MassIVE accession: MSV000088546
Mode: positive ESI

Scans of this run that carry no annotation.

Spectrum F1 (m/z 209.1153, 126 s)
59.050 5
67.033 6
76.079 6
80.948 16
84.960 7
87.044 12
129.019 14
151.039 11
168.077 7
181.097 10
185.928 10
185.987 7
192.103 10
203.939 8
209.115 100

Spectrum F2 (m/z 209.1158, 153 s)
68.084 5
70.066 5
80.948 16
84.960 8
88.040 4
93.070 11
111.044 5
133.101 9
138.028 6
139.112 8
147.030 5
148.112 5
151.039 5
151.112 8
167.107 6
168.077 7
172.948 6
181.098 6
188.880 5
191.106 5
192.102 11
209.115 100

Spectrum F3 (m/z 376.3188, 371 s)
58.057 3
90.977 16
376.319 100

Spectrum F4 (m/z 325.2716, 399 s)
51.931 4
54.990 4
60.057 4
80.948 6
90.977 11
91.889 5
91.892 5
109.065 5
109.101 4
123.059 4
153.118 5
238.175 4
289.050 5
325.272 100

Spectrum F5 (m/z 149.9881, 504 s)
67.935 7
68.982 5
81.045 1
82.014 12
86.993 10
87.004 6
88.004 7
97.010 3
100.024 42
101.025 1
105.003 17
105.963 5
107.960 1
110.009 19
113.964 5
115.964 3
118.035 9
123.014 2
126.972 10
127.972 1
128.020 100
129.020 3
131.974 1
133.975 1
138.980 1
140.952 4
144.983 2
146.030 8

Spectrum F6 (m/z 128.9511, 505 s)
77.999 14
86.007 6
87.004 100
88.953 2
96.009 8
111.969 4
112.967 3
113.964 69
